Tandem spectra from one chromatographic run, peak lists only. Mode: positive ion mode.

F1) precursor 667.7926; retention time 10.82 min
{"x": [117.096, 175.138, 380.250, 389.254, 409.270, 438.291, 447.296, 467.312, 496.334, 505.337, 525.354, 563.378, 621.421, 667.793],
 "height": [5, 4, 5, 8, 7, 8, 11, 7, 6, 8, 5, 7, 9, 100]}

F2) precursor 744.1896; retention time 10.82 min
{"x": [99.086, 117.097, 157.128, 175.138, 233.179, 389.254, 447.295, 468.304, 505.335, 563.378, 621.418, 679.464, 737.502, 740.835],
 "height": [55, 100, 67, 72, 55, 56, 65, 56, 57, 57, 56, 57, 54, 62]}

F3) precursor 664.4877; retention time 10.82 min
{"x": [117.096, 175.137, 380.250, 389.255, 409.270, 438.291, 447.295, 467.311, 496.333, 505.337, 525.353, 563.377, 621.420, 662.787],
 "height": [51, 44, 59, 81, 73, 79, 100, 76, 53, 90, 38, 79, 88, 60]}

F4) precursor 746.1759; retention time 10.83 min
{"x": [117.096, 389.253, 410.260, 438.291, 439.282, 447.295, 467.311, 468.302, 497.323, 526.345, 555.364, 621.417, 737.503, 746.177],
 "height": [6, 5, 6, 5, 5, 7, 6, 6, 5, 6, 5, 5, 6, 100]}

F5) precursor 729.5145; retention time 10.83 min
{"x": [117.096, 175.138, 233.178, 447.293, 475.312, 504.329, 505.338, 563.378, 621.419, 679.460, 695.456, 726.161, 726.492, 726.831],
 "height": [83, 61, 43, 42, 47, 47, 54, 45, 48, 43, 42, 55, 100, 49]}

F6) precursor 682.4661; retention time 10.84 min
{"x": [117.096, 389.253, 409.269, 431.282, 433.279, 447.294, 460.304, 489.322, 505.336, 563.377, 621.420, 665.445, 679.461, 682.467],
 "height": [4, 4, 4, 4, 4, 5, 4, 4, 5, 4, 4, 4, 5, 100]}

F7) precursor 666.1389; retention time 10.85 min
{"x": [117.096, 175.138, 380.249, 389.252, 409.270, 438.290, 447.295, 467.311, 467.813, 496.332, 505.336, 525.353, 563.377, 621.420],
 "height": [53, 41, 44, 75, 58, 67, 100, 63, 32, 50, 85, 35, 77, 85]}

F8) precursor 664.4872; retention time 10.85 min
{"x": [117.096, 175.137, 313.201, 380.248, 389.253, 409.269, 438.291, 447.294, 467.312, 496.332, 505.336, 525.353, 563.378, 621.419],
 "height": [50, 43, 29, 54, 78, 70, 73, 100, 67, 55, 90, 38, 71, 82]}

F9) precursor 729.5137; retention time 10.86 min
{"x": [117.096, 175.138, 389.253, 405.250, 409.268, 446.287, 447.294, 475.309, 504.329, 505.334, 563.376, 621.421, 679.461, 726.492],
 "height": [100, 75, 49, 49, 47, 59, 71, 46, 49, 64, 62, 62, 68, 62]}

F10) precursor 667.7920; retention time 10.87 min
{"x": [117.096, 175.137, 380.249, 389.254, 409.270, 438.290, 447.295, 467.312, 496.333, 505.337, 525.353, 563.378, 621.420, 667.792],
 "height": [5, 3, 5, 7, 7, 7, 9, 6, 6, 7, 4, 7, 8, 100]}

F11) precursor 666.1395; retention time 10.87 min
{"x": [117.097, 175.138, 380.250, 389.254, 409.271, 438.291, 438.793, 447.295, 467.312, 496.333, 505.337, 525.354, 563.378, 621.420],
 "height": [55, 45, 46, 74, 65, 67, 36, 100, 61, 46, 90, 37, 85, 92]}

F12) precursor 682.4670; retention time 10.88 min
{"x": [117.096, 389.253, 409.271, 431.283, 438.291, 447.295, 460.304, 467.312, 489.324, 505.337, 621.419, 665.446, 679.461, 682.468],
 "height": [4, 5, 4, 4, 4, 5, 4, 4, 4, 5, 4, 5, 5, 100]}

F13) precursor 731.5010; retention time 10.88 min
{"x": [117.096, 409.270, 417.268, 438.292, 446.288, 447.295, 475.307, 504.330, 505.337, 533.350, 563.378, 621.421, 679.462, 731.501],
 "height": [6, 6, 6, 6, 6, 7, 5, 6, 5, 5, 5, 6, 6, 100]}

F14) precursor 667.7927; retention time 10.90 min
{"x": [117.096, 380.249, 389.254, 409.270, 438.291, 438.794, 447.295, 467.312, 496.333, 505.336, 525.354, 563.378, 621.420, 667.792],
 "height": [4, 4, 6, 6, 6, 3, 8, 6, 5, 7, 3, 6, 8, 100]}

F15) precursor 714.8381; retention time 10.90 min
{"x": [117.096, 175.138, 424.276, 447.294, 453.296, 467.311, 482.318, 505.337, 511.336, 621.421, 651.431, 679.463, 709.469, 711.818],
 "height": [100, 88, 67, 87, 69, 65, 77, 84, 68, 78, 67, 77, 72, 79]}

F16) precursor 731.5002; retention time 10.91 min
{"x": [117.096, 417.267, 438.291, 446.289, 447.297, 467.313, 475.309, 504.331, 505.336, 533.350, 563.378, 621.419, 679.460, 731.502],
 "height": [5, 5, 5, 6, 6, 5, 7, 6, 5, 5, 5, 5, 6, 100]}

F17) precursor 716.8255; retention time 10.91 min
{"x": [117.096, 409.271, 419.266, 424.275, 438.292, 447.294, 453.297, 482.317, 505.337, 563.376, 621.419, 679.460, 709.474, 716.826],
 "height": [7, 6, 6, 6, 7, 7, 8, 6, 7, 6, 6, 6, 6, 100]}

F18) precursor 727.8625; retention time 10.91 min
{"x": [117.096, 175.138, 389.253, 417.267, 438.291, 446.288, 447.295, 467.313, 475.309, 505.337, 563.378, 621.420, 679.461, 725.489],
 "height": [100, 91, 82, 67, 82, 96, 89, 80, 86, 85, 85, 88, 86, 70]}

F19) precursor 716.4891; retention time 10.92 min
{"x": [117.096, 389.253, 409.270, 424.275, 447.295, 453.295, 467.312, 482.315, 505.336, 511.338, 563.377, 679.459, 709.470, 716.490],
 "height": [5, 4, 4, 5, 5, 5, 4, 5, 5, 4, 4, 5, 4, 100]}

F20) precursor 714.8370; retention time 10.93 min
{"x": [117.096, 175.138, 389.253, 419.264, 424.275, 438.291, 447.294, 453.296, 482.317, 505.335, 621.419, 651.429, 679.460, 709.470],
 "height": [100, 74, 70, 65, 61, 60, 80, 59, 60, 73, 63, 61, 76, 70]}

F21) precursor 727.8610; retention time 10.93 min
{"x": [117.096, 175.137, 417.267, 438.292, 446.289, 447.294, 475.309, 504.329, 505.336, 563.378, 621.416, 679.461, 695.454, 725.487],
 "height": [100, 82, 68, 69, 77, 98, 79, 70, 85, 78, 74, 68, 64, 85]}

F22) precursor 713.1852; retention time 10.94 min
{"x": [117.096, 175.137, 419.263, 424.276, 438.291, 447.295, 453.296, 467.311, 482.316, 505.335, 563.378, 621.419, 679.462, 709.471],
 "height": [93, 68, 70, 74, 77, 88, 79, 66, 100, 77, 65, 76, 76, 72]}

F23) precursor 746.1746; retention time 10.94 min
{"x": [117.097, 175.137, 389.254, 409.269, 439.280, 447.296, 467.311, 468.303, 497.322, 526.342, 621.419, 679.461, 739.485, 746.176],
 "height": [7, 7, 8, 7, 8, 9, 8, 9, 10, 8, 7, 7, 7, 100]}

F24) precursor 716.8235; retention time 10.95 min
{"x": [117.096, 389.254, 395.255, 409.270, 424.275, 438.290, 447.295, 453.295, 467.312, 482.316, 505.335, 511.336, 679.460, 716.825],
 "height": [5, 6, 6, 6, 7, 6, 7, 7, 6, 7, 5, 5, 6, 100]}

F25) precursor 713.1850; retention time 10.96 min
{"x": [117.096, 175.137, 395.254, 419.263, 424.275, 438.289, 447.295, 453.295, 482.317, 505.335, 511.338, 563.376, 621.420, 679.459],
 "height": [100, 81, 80, 76, 81, 77, 97, 88, 79, 75, 74, 79, 79, 92]}

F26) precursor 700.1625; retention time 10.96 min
{"x": [117.096, 431.283, 447.294, 460.306, 467.313, 505.335, 563.377, 607.404, 679.462, 682.130, 682.463, 696.809, 697.141, 697.477],
 "height": [46, 31, 36, 34, 31, 36, 36, 32, 37, 31, 30, 63, 100, 59]}

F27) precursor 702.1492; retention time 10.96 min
{"x": [117.096, 409.269, 431.282, 433.279, 447.295, 460.304, 489.324, 505.334, 563.376, 665.445, 679.460, 682.132, 682.469, 702.149],
 "height": [7, 8, 8, 7, 10, 9, 7, 7, 8, 8, 8, 8, 10, 100]}

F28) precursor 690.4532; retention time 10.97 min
{"x": [667.457, 667.792, 668.126, 668.458, 668.795, 671.198, 686.801, 687.138, 687.473, 687.805, 688.142, 688.218, 688.474, 688.722],
 "height": [92, 100, 72, 31, 12, 7, 55, 79, 63, 29, 11, 6, 12, 5]}

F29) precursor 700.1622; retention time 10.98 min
{"x": [117.096, 175.137, 389.253, 431.284, 447.294, 460.303, 489.323, 491.320, 505.336, 563.377, 621.420, 665.446, 679.460, 697.144],
 "height": [89, 67, 72, 66, 95, 68, 81, 69, 83, 69, 74, 73, 81, 100]}

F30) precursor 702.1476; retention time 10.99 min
{"x": [117.096, 402.262, 431.284, 433.279, 438.290, 447.294, 460.302, 489.324, 505.336, 518.344, 563.379, 665.443, 679.463, 702.149],
 "height": [7, 7, 8, 7, 8, 8, 7, 7, 6, 6, 6, 6, 8, 100]}

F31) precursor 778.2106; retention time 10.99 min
{"x": [115.081, 117.096, 157.126, 175.138, 233.178, 447.293, 490.314, 519.336, 563.379, 737.502, 774.521, 774.853, 775.193, 775.530],
 "height": [65, 100, 60, 99, 73, 68, 57, 61, 64, 67, 78, 87, 98, 55]}

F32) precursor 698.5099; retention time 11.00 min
{"x": [117.096, 175.138, 389.254, 409.269, 431.282, 433.280, 438.289, 447.294, 460.303, 467.313, 489.322, 505.337, 621.417, 679.460],
 "height": [100, 74, 76, 74, 88, 79, 81, 88, 76, 72, 74, 83, 76, 75]}

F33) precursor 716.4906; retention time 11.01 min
{"x": [117.096, 419.263, 424.275, 438.291, 447.295, 453.295, 482.317, 505.338, 511.338, 563.379, 651.432, 679.462, 709.471, 716.490],
 "height": [5, 4, 4, 4, 5, 4, 4, 4, 4, 3, 4, 4, 3, 100]}

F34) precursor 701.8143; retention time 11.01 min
{"x": [117.096, 402.262, 409.270, 431.283, 433.279, 438.292, 447.295, 460.305, 467.313, 489.324, 505.336, 665.447, 679.462, 701.815],
 "height": [5, 4, 4, 5, 5, 5, 6, 5, 5, 4, 5, 4, 4, 100]}

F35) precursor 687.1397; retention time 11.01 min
{"x": [380.250, 389.255, 409.270, 438.292, 447.296, 467.312, 505.337, 563.376, 621.420, 667.458, 667.795, 668.128, 679.462, 687.140],
 "height": [7, 8, 8, 9, 11, 10, 8, 8, 8, 17, 15, 9, 10, 100]}

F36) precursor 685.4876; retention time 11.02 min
{"x": [117.096, 389.254, 438.290, 447.295, 467.311, 505.337, 563.378, 621.418, 667.460, 679.460, 682.133, 682.467, 682.803, 683.134],
 "height": [20, 21, 19, 27, 18, 26, 23, 21, 22, 24, 55, 100, 56, 27]}

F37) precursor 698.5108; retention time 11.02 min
{"x": [117.096, 389.253, 409.270, 431.284, 433.280, 438.291, 447.296, 460.303, 467.312, 489.325, 505.336, 563.379, 621.419, 679.462],
 "height": [86, 85, 79, 91, 82, 88, 100, 91, 79, 92, 88, 80, 94, 88]}

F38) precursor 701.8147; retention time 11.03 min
{"x": [117.096, 431.283, 433.279, 438.291, 447.295, 460.304, 467.311, 489.324, 505.337, 563.379, 621.420, 665.446, 679.463, 701.816],
 "height": [4, 5, 4, 5, 5, 4, 4, 5, 5, 4, 4, 4, 4, 100]}

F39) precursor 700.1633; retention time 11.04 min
{"x": [117.096, 175.138, 431.283, 433.279, 438.290, 447.295, 460.304, 489.326, 491.322, 505.336, 563.378, 621.419, 665.445, 679.461],
 "height": [100, 73, 71, 77, 72, 98, 75, 72, 74, 89, 76, 82, 87, 81]}

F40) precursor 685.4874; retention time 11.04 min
{"x": [117.096, 175.138, 389.253, 409.269, 438.290, 447.296, 467.312, 505.336, 563.378, 621.420, 679.462, 682.133, 682.465, 682.801],
 "height": [41, 42, 54, 45, 53, 71, 54, 61, 55, 61, 58, 62, 100, 56]}

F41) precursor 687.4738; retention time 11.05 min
{"x": [380.249, 389.253, 409.270, 438.291, 447.295, 467.312, 496.333, 505.337, 525.354, 563.379, 621.419, 667.456, 679.462, 687.474],
 "height": [8, 11, 10, 13, 13, 14, 10, 11, 9, 10, 12, 9, 13, 100]}

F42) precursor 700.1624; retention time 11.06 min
{"x": [117.096, 175.138, 431.282, 433.279, 438.289, 447.295, 460.304, 467.311, 491.321, 505.337, 563.377, 621.419, 665.446, 679.462],
 "height": [100, 81, 94, 86, 87, 100, 78, 79, 80, 89, 83, 79, 88, 93]}

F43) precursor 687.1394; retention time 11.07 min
{"x": [117.096, 380.249, 389.253, 409.269, 438.290, 447.295, 467.311, 496.332, 505.336, 525.353, 563.377, 621.419, 679.460, 687.139],
 "height": [5, 5, 7, 8, 8, 9, 7, 6, 8, 5, 7, 7, 8, 100]}

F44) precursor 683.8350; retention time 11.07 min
{"x": [117.096, 175.138, 380.248, 389.253, 409.270, 438.291, 447.295, 467.311, 496.334, 505.336, 525.354, 563.378, 621.419, 679.462],
 "height": [58, 48, 52, 76, 73, 84, 100, 79, 63, 74, 48, 76, 76, 91]}

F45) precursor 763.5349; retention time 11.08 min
{"x": [99.086, 117.096, 157.127, 175.138, 410.259, 439.283, 447.295, 468.304, 505.333, 526.345, 563.379, 621.417, 679.459, 737.501],
 "height": [51, 100, 51, 86, 49, 51, 62, 51, 48, 60, 52, 59, 60, 60]}

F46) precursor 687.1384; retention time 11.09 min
{"x": [117.096, 380.249, 389.253, 409.270, 438.290, 447.296, 467.311, 496.333, 505.336, 525.353, 563.377, 621.419, 679.461, 687.140],
 "height": [4, 5, 6, 6, 8, 8, 7, 7, 7, 5, 7, 7, 8, 100]}

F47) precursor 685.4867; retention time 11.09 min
{"x": [117.096, 175.137, 380.248, 389.253, 409.269, 438.291, 447.295, 467.312, 496.332, 505.336, 525.353, 563.378, 621.420, 679.461],
 "height": [59, 50, 54, 71, 68, 77, 100, 74, 62, 90, 40, 86, 92, 99]}

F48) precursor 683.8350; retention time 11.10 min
{"x": [117.096, 175.138, 380.248, 389.253, 409.269, 438.291, 447.294, 467.310, 496.331, 505.336, 525.353, 563.379, 621.419, 679.461],
 "height": [59, 41, 52, 76, 77, 88, 100, 80, 66, 85, 51, 77, 84, 97]}

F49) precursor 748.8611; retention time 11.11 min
{"x": [117.096, 157.127, 175.137, 388.245, 409.271, 446.289, 447.295, 467.311, 475.309, 505.335, 533.349, 563.378, 679.460, 737.504],
 "height": [100, 49, 73, 51, 53, 61, 74, 56, 53, 56, 53, 52, 55, 67]}

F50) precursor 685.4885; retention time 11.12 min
{"x": [117.096, 175.138, 380.251, 389.254, 409.271, 438.291, 447.296, 467.312, 496.333, 505.337, 525.353, 563.379, 621.420, 679.464],
 "height": [53, 42, 45, 77, 61, 69, 99, 68, 63, 88, 44, 80, 83, 100]}

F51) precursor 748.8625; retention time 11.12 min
{"x": [117.096, 157.129, 175.138, 233.179, 389.253, 417.269, 446.289, 447.296, 475.309, 505.336, 563.377, 621.420, 679.462, 737.506],
 "height": [100, 57, 84, 66, 56, 55, 58, 91, 62, 79, 54, 66, 61, 69]}

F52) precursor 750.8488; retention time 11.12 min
{"x": [117.097, 389.255, 417.270, 438.292, 446.289, 447.296, 467.313, 475.309, 504.331, 505.334, 533.350, 679.460, 737.503, 750.850],
 "height": [5, 5, 5, 6, 7, 7, 5, 6, 5, 5, 5, 5, 5, 100]}

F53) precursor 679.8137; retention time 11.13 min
{"x": [117.096, 175.138, 186.129, 233.180, 380.250, 389.255, 409.271, 438.291, 447.297, 467.313, 496.333, 505.338, 563.377, 621.421],
 "height": [72, 60, 31, 31, 39, 72, 63, 59, 100, 63, 55, 97, 85, 72]}

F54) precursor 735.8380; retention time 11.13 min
{"x": [117.096, 175.137, 395.255, 409.269, 424.277, 438.294, 447.297, 453.294, 482.319, 511.339, 686.808, 687.140, 709.475, 735.839],
 "height": [6, 4, 5, 5, 6, 5, 5, 5, 6, 5, 5, 5, 4, 100]}

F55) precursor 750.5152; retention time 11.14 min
{"x": [117.096, 409.271, 446.288, 447.295, 467.311, 475.309, 504.330, 505.338, 533.353, 563.377, 621.420, 679.463, 737.505, 750.515],
 "height": [5, 4, 5, 5, 4, 4, 4, 4, 3, 4, 4, 4, 4, 100]}

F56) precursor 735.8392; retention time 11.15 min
{"x": [117.096, 409.272, 424.276, 438.291, 447.294, 453.297, 467.311, 477.305, 482.317, 511.337, 679.459, 686.809, 687.141, 735.839],
 "height": [5, 5, 5, 5, 5, 5, 4, 4, 5, 5, 5, 5, 5, 100]}

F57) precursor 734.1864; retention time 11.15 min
{"x": [117.097, 175.138, 409.271, 424.275, 438.292, 447.296, 453.297, 467.313, 482.317, 679.464, 686.805, 687.139, 709.472, 731.167],
 "height": [100, 89, 75, 82, 80, 87, 87, 82, 88, 86, 92, 98, 73, 80]}

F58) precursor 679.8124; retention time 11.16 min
{"x": [117.097, 157.127, 175.138, 233.179, 380.249, 389.255, 409.271, 438.292, 447.295, 467.313, 496.333, 505.338, 563.379, 621.420],
 "height": [76, 34, 53, 31, 36, 66, 50, 44, 100, 52, 43, 85, 70, 72]}

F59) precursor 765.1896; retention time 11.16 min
{"x": [117.096, 175.137, 410.261, 438.290, 439.284, 447.295, 468.303, 497.324, 505.335, 526.344, 621.421, 679.458, 737.503, 765.189],
 "height": [4, 4, 4, 4, 5, 4, 6, 6, 4, 4, 5, 5, 4, 100]}

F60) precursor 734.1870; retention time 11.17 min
{"x": [117.097, 175.138, 409.272, 438.291, 447.296, 453.297, 482.318, 505.337, 511.340, 621.421, 679.461, 686.806, 687.140, 709.475],
 "height": [100, 78, 65, 68, 85, 84, 69, 74, 66, 80, 83, 66, 74, 71]}

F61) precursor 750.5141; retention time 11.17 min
{"x": [117.096, 409.270, 438.291, 446.289, 447.294, 467.312, 475.309, 504.329, 505.337, 533.353, 563.377, 679.462, 737.504, 750.514],
 "height": [4, 4, 4, 5, 4, 4, 4, 4, 5, 4, 5, 4, 4, 100]}

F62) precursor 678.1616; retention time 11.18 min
{"x": [117.096, 175.137, 389.254, 409.270, 438.291, 447.296, 467.313, 496.334, 505.336, 563.379, 621.420, 674.701, 674.953, 675.204],
 "height": [70, 51, 62, 63, 71, 77, 73, 49, 65, 48, 45, 95, 100, 53]}

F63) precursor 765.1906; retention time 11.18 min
{"x": [117.096, 175.137, 389.255, 409.270, 410.263, 438.292, 439.279, 447.294, 467.313, 468.305, 497.324, 526.343, 737.503, 765.190],
 "height": [5, 4, 4, 5, 4, 5, 4, 4, 4, 4, 5, 4, 5, 100]}

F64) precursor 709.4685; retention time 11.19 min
{"x": [175.140, 686.806, 687.141, 687.475, 687.811, 688.144, 688.475, 705.816, 706.152, 706.487, 706.821, 707.152, 707.480, 707.721],
 "height": [2, 73, 100, 70, 29, 11, 2, 8, 24, 28, 17, 9, 9, 8]}

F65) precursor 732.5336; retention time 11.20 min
{"x": [117.097, 175.138, 395.255, 419.265, 424.277, 438.292, 447.295, 453.297, 467.312, 482.319, 505.337, 511.338, 679.464, 709.472],
 "height": [100, 80, 79, 80, 91, 85, 91, 97, 75, 94, 77, 83, 78, 75]}

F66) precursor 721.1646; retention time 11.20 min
{"x": [117.097, 409.270, 431.283, 438.291, 447.297, 460.304, 467.312, 489.328, 491.320, 496.334, 701.483, 701.814, 702.148, 721.164],
 "height": [6, 5, 5, 8, 5, 5, 7, 5, 5, 5, 10, 11, 7, 100]}

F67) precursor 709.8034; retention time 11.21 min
{"x": [686.806, 687.140, 687.475, 687.808, 688.144, 688.478, 706.153, 706.488, 706.821, 707.154, 707.483, 707.724, 707.976, 708.225],
 "height": [93, 100, 68, 29, 11, 4, 26, 44, 38, 17, 13, 11, 9, 6]}

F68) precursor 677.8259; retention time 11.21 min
{"x": [117.097, 175.138, 389.254, 409.272, 438.292, 447.294, 467.312, 496.334, 505.335, 674.451, 674.701, 674.954, 675.199, 675.455],
 "height": [34, 27, 32, 29, 28, 49, 32, 28, 27, 48, 100, 89, 47, 25]}

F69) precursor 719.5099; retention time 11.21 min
{"x": [117.097, 402.264, 431.280, 433.280, 438.292, 447.295, 505.338, 621.419, 679.460, 701.481, 701.819, 716.158, 716.490, 716.826],
 "height": [37, 31, 31, 32, 32, 37, 33, 33, 30, 35, 37, 56, 100, 53]}

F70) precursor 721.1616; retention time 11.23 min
{"x": [117.097, 402.262, 409.269, 433.280, 438.292, 447.294, 460.306, 467.312, 489.324, 505.337, 679.461, 701.481, 701.815, 721.162],
 "height": [5, 5, 6, 5, 6, 5, 6, 5, 5, 5, 5, 5, 5, 100]}

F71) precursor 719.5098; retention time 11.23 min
{"x": [117.097, 175.137, 389.253, 431.284, 447.294, 460.304, 505.337, 563.374, 621.420, 679.462, 716.156, 716.490, 716.826, 717.158],
 "height": [86, 70, 61, 60, 87, 72, 60, 59, 76, 63, 89, 100, 85, 56]}

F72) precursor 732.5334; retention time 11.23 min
{"x": [117.096, 175.138, 389.254, 395.254, 409.272, 419.264, 424.274, 447.294, 453.296, 467.313, 482.318, 505.338, 511.337, 679.460],
 "height": [95, 72, 70, 69, 77, 85, 86, 91, 94, 87, 98, 84, 100, 77]}

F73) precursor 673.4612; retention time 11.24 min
{"x": [108.091, 115.080, 117.096, 157.128, 175.137, 447.295, 505.335, 563.378, 621.415, 669.949, 670.208, 670.453, 670.707, 670.950],
 "height": [37, 31, 55, 51, 46, 39, 51, 42, 43, 44, 54, 100, 49, 30]}

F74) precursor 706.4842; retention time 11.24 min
{"x": [389.254, 409.269, 438.288, 447.294, 467.314, 496.332, 505.338, 679.461, 686.806, 687.140, 687.474, 687.807, 702.819, 706.486],
 "height": [8, 9, 9, 9, 8, 10, 7, 9, 55, 59, 30, 15, 8, 100]}

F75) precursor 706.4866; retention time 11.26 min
{"x": [389.254, 409.270, 438.292, 447.294, 467.312, 505.335, 563.379, 621.421, 679.460, 686.806, 687.140, 687.476, 687.806, 706.487],
 "height": [7, 9, 11, 10, 13, 8, 7, 7, 8, 35, 30, 23, 8, 100]}

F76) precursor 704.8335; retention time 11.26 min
{"x": [409.269, 438.292, 447.296, 467.313, 563.376, 621.418, 679.459, 686.805, 687.139, 701.481, 701.815, 702.149, 702.485, 702.818],
 "height": [14, 12, 13, 11, 10, 11, 11, 31, 24, 59, 100, 59, 33, 11]}

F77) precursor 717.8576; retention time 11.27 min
{"x": [117.096, 175.138, 409.270, 431.283, 433.280, 438.290, 447.294, 460.304, 467.312, 489.321, 505.337, 518.347, 665.444, 679.462],
 "height": [89, 74, 87, 93, 85, 82, 100, 92, 84, 94, 76, 75, 68, 72]}

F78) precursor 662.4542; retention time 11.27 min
{"x": [117.097, 133.091, 175.138, 197.119, 389.252, 432.271, 438.292, 447.289, 504.329, 659.201, 659.452, 659.945, 660.189, 660.442],
 "height": [66, 51, 77, 51, 52, 57, 61, 71, 67, 66, 66, 93, 100, 54]}

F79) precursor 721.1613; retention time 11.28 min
{"x": [117.096, 402.262, 409.270, 431.282, 438.291, 447.295, 460.304, 467.311, 489.322, 491.320, 518.346, 665.444, 679.462, 721.162],
 "height": [4, 4, 4, 5, 4, 5, 5, 4, 4, 3, 4, 4, 4, 100]}

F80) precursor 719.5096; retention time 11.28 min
{"x": [117.096, 175.137, 409.270, 431.280, 433.278, 438.289, 447.295, 460.303, 467.311, 489.322, 505.335, 621.420, 665.446, 679.459],
 "height": [92, 93, 87, 87, 78, 84, 87, 95, 82, 86, 100, 77, 90, 98]}

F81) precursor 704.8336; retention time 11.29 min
{"x": [389.255, 409.270, 438.291, 447.295, 467.311, 505.335, 563.377, 679.462, 686.805, 687.139, 701.480, 701.815, 702.148, 702.483],
 "height": [30, 36, 38, 40, 36, 34, 32, 38, 37, 34, 63, 100, 65, 37]}

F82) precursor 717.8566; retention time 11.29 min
{"x": [117.096, 389.253, 402.262, 409.268, 431.283, 438.291, 447.296, 460.303, 467.311, 489.323, 496.333, 505.336, 518.344, 679.462],
 "height": [77, 64, 69, 68, 75, 84, 76, 78, 76, 100, 66, 67, 65, 65]}

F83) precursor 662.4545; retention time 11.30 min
{"x": [117.097, 395.244, 417.265, 424.273, 438.290, 467.313, 525.356, 554.876, 563.367, 621.418, 659.207, 659.443, 659.699, 660.187],
 "height": [82, 61, 69, 61, 83, 81, 86, 83, 61, 64, 83, 100, 77, 80]}

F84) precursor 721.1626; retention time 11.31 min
{"x": [117.096, 389.254, 402.262, 409.270, 431.283, 438.292, 447.295, 460.303, 467.313, 489.324, 496.332, 505.337, 679.464, 721.163],
 "height": [4, 4, 4, 4, 5, 4, 5, 5, 5, 5, 4, 4, 4, 100]}

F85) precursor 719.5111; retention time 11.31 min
{"x": [117.096, 175.138, 431.283, 433.280, 438.291, 447.295, 460.303, 467.313, 489.324, 491.320, 505.337, 621.419, 665.448, 679.460],
 "height": [83, 80, 71, 71, 74, 100, 79, 72, 79, 75, 68, 78, 67, 84]}

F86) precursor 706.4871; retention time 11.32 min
{"x": [117.096, 380.249, 389.254, 409.270, 438.291, 447.295, 467.313, 496.333, 505.337, 525.353, 563.378, 621.419, 679.462, 706.487],
 "height": [5, 5, 6, 7, 9, 8, 8, 7, 7, 5, 6, 7, 7, 100]}

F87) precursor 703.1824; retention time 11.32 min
{"x": [117.096, 380.250, 389.255, 409.270, 438.291, 447.295, 467.313, 496.334, 505.337, 525.354, 563.381, 621.420, 679.462, 701.482],
 "height": [57, 66, 77, 86, 98, 100, 96, 79, 74, 66, 71, 78, 83, 86]}

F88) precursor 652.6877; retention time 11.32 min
{"x": [133.092, 233.179, 374.231, 410.257, 424.276, 446.288, 453.298, 468.303, 475.306, 482.322, 483.310, 497.322, 511.336, 652.688],
 "height": [3, 3, 3, 4, 3, 5, 3, 4, 4, 4, 3, 5, 3, 100]}

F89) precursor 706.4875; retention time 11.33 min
{"x": [117.096, 380.251, 389.254, 409.270, 438.292, 447.296, 467.312, 496.333, 505.338, 525.355, 563.378, 621.421, 679.462, 706.488],
 "height": [4, 5, 6, 7, 9, 8, 8, 7, 6, 6, 6, 6, 8, 100]}

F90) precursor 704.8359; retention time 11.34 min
{"x": [117.096, 175.138, 380.250, 389.254, 409.271, 438.292, 447.296, 467.313, 496.334, 505.337, 525.353, 563.379, 621.420, 679.461],
 "height": [60, 50, 49, 69, 77, 91, 100, 92, 66, 79, 52, 80, 93, 91]}

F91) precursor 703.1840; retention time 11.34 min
{"x": [117.097, 175.138, 380.249, 389.254, 409.270, 438.292, 447.296, 467.313, 496.334, 505.337, 525.355, 563.378, 621.420, 679.462],
 "height": [54, 54, 59, 74, 82, 90, 100, 89, 74, 79, 62, 67, 77, 86]}

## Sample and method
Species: Mus musculus
MS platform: impact
Study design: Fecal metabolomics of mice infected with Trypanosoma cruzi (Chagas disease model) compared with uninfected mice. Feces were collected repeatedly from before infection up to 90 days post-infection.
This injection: time: day 17 post-infection; method: LC-MS C18 positive ESI, maXis Impact; material: feces; health: Chagas disease (infected); infection phase: post; treatment: Trypanosoma cruzi infection (CL+Luc); extract: 50% methanol; latitude and longitude as deposited: 32.84 N, 117.26 W
Tags: Chagas, fecal, Trypanosoma cruzi
